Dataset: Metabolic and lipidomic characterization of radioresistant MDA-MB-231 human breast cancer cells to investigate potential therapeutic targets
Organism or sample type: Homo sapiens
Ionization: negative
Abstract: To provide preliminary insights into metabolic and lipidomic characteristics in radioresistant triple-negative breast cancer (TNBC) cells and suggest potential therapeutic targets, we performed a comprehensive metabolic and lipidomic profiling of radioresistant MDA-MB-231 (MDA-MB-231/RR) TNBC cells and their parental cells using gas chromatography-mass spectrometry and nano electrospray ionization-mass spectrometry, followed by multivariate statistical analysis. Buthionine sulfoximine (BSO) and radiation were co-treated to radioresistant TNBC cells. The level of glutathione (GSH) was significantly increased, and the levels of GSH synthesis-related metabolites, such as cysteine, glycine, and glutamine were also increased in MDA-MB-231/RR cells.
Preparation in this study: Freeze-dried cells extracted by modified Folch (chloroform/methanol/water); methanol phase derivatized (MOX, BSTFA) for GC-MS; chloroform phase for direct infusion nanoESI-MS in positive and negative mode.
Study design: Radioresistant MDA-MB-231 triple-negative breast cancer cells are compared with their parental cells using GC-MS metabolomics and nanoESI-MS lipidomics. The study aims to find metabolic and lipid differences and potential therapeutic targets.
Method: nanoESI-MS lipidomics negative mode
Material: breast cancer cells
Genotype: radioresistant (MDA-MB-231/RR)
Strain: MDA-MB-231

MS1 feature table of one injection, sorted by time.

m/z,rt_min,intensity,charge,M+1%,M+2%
1061.6,1.27,2.9e3,-,-,-
539.1,1.27,6.5e3,-,-,-
618.0,1.27,3.9e3,-,-,-
638.0,1.27,3.2e3,-,-,-
638.8,1.27,3.0e3,-,-,-
1070.3,1.27,2.9e3,-,-,-
887.8,1.28,4.8e3,1,70,-
599.7,1.28,3.6e3,-,-,-
580.2,1.28,5.3e3,-,-,-
614.1,1.28,4.9e3,-,-,-
598.1,1.28,4.9e3,-,-,-
590.0,1.28,4.7e3,-,-,-
835.5,1.28,4.3e3,-,-,-
556.5,1.28,3.7e3,-,-,-
569.1,1.28,3.2e3,-,-,-
1042.4,1.28,2.9e3,-,-,-
596.4,1.28,6.3e3,-,-,-
886.6,1.28,4.9e3,-,-,-
805.7,1.28,4.3e3,-,-,-
558.2,1.28,3.8e3,-,-,-
560.2,1.28,3.7e3,-,-,-
1040.5,1.28,3.1e3,-,-,-
833.4,1.28,3.0e3,-,-,-
548.1,1.28,3.0e3,-,-,-
804.5,1.28,3.0e3,-,-,-
536.0,1.28,6.5e3,-,-,-
718.6,1.28,6.3e3,-,-,-
831.2,1.28,3.5e3,-,-,-
1088.4,1.28,3.4e3,-,-,-
819.4,1.29,3.8e3,1,70,-
792.4,1.29,3.6e3,-,-,-
764.5,1.29,3.4e3,-,-,-
716.5,1.29,3.1e3,-,-,-
648.1,1.29,3.0e3,-,-,-
1039.6,1.29,3.0e3,-,-,-
762.4,1.29,3.2e3,-,-,-
844.4,1.29,2.9e3,-,-,-
718.6,1.29,7.0e3,-,-,-
552.2,1.29,4.5e3,-,-,-
750.6,1.29,4.2e3,-,-,-
